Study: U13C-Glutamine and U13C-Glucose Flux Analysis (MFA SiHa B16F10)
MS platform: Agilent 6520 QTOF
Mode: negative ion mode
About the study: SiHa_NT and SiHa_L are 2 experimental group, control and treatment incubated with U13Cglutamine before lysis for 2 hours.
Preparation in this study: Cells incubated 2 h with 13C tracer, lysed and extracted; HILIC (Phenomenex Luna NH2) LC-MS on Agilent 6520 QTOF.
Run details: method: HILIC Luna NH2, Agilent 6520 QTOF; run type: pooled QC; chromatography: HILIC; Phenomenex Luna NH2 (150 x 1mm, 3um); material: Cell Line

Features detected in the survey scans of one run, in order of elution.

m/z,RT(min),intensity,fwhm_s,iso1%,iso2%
437.267,3.40,1.6e3,7,-,-
227.030,3.40,1.6e3,20,-,-
313.167,3.42,2.9e3,34,-,-
284.038,3.42,1.8e3,43,-,-
205.053,3.42,1.6e3,39,-,-
880.022,3.42,1.2e3,192,-,-
786.531,3.44,1.7e3,39,-,-
390.268,3.44,1.7e3,18,-,-
152.001,3.44,1.6e3,71,-,-
307.162,3.44,1.5e3,9,-,-
323.164,3.44,1.3e3,13,-,-
785.538,3.45,2.1e3,25,-,-
388.251,3.45,1.7e3,20,-,-
148.991,3.47,2.0e3,67,-,-
358.956,3.47,1.6e3,33,-,-
227.034,3.47,1.3e3,6,-,-
298.990,3.49,2.4e3,43,-,-
688.537,3.49,2.2e3,24,-,-
177.041,3.49,1.3e3,16,-,-
388.255,3.50,1.7e3,14,-,-
275.167,3.50,1.5e3,15,-,-
290.061,3.50,1.2e3,8,-,-
398.124,3.50,1.1e3,25,-,-
687.542,3.52,3.8e3,24,-,-
365.141,3.52,1.5e3,21,-,-
811.545,3.52,1.3e3,27,-,-
812.547,3.52,1.3e3,20,-,-
783.551,3.52,1.2e3,30,-,-
617.469,3.54,2.1e3,26,41,-
381.163,3.54,2.0e3,16,-,-
791.538,3.54,1.6e3,11,71,-
292.892,3.54,1.2e3,23,-,-
961.583,3.54,1.2e3,24,56,-
380.166,3.55,1.5e3,11,-,-
223.095,3.57,3.2e3,12,27,-
723.504,3.57,2.2e3,54,-,-
781.560,3.57,1.9e3,39,-,-
216.038,3.57,1.4e3,57,-,-
355.286,3.57,1.3e3,11,-,-
151.061,3.59,3.2e3,74,-,-
549.324,3.59,2.8e3,21,33,-
212.084,3.59,1.5e3,8,-,-
394.193,3.59,1.3e3,13,-,-
693.471,3.60,2.6e3,21,-,-
825.553,3.60,1.8e3,47,-,-
356.177,3.62,1.3e3,7,-,-
714.507,3.62,1.1e3,23,-,-
722.503,3.64,4.0e3,55,-,-
725.507,3.64,3.0e3,26,51,-
560.189,3.64,2.0e3,14,-,-
275.107,3.65,1.6e3,56,-,-
535.308,3.67,2.4e3,20,44,-
291.089,3.67,1.4e3,19,-,-
515.332,3.67,1.4e3,7,-,-
313.235,3.67,1.2e3,24,-,-
383.335,3.67,1.2e3,13,-,-
521.296,3.69,1.5e3,17,-,-
220.055,3.69,1.5e3,10,-,-
298.149,3.69,1.3e3,7,-,-
787.550,3.70,3.8e3,21,-,-
288.053,3.70,2.0e3,97,-,-
740.527,3.70,1.2e3,39,-,-
733.508,3.72,3.1e3,32,-,-
513.319,3.72,2.4e3,20,-,-
765.560,3.72,2.2e3,8,-,-
207.136,3.74,3.7e3,12,-,-
833.635,3.74,3.2e3,26,41,-
507.295,3.74,3.1e3,21,48,-
85.030,3.74,3.0e3,92,-,-
791.545,3.74,2.2e3,28,-,-
369.295,3.74,1.5e3,20,-,-
333.278,3.74,1.2e3,15,-,-
398.118,3.74,1.2e3,19,-,-
121.029,3.74,1.1e3,14,-,-
331.264,3.75,2.2e3,36,-,-
739.524,3.75,1.7e3,44,-,-
727.512,3.75,1.6e3,26,71,-
734.527,3.77,4.1e3,28,44,-
212.087,3.77,2.9e3,32,-,-
251.095,3.77,1.8e3,16,-,-
699.545,3.77,1.6e3,9,-,-
325.307,3.77,1.3e3,14,-,-
337.312,3.77,1.1e3,19,-,-
859.612,3.79,3.2e3,27,60,25
297.274,3.79,2.6e3,9,-,-
195.069,3.79,2.5e3,19,-,-
724.509,3.79,2.2e3,42,-,-
515.327,3.79,1.5e3,16,-,-
307.264,3.80,3.5e3,21,-,-
339.325,3.80,2.3e3,24,-,-
365.342,3.80,1.7e3,22,40,-
727.519,3.80,1.6e3,33,73,-
839.564,3.80,1.5e3,34,-,-
358.240,3.80,1.4e3,17,-,-
286.102,3.80,1.2e3,34,-,-
514.318,3.80,1.2e3,13,-,-
495.346,3.82,3.5e3,25,-,-
207.134,3.82,2.9e3,7,-,-
312.293,3.82,1.3e3,12,-,-
230.996,3.84,1.7e3,19,-,-
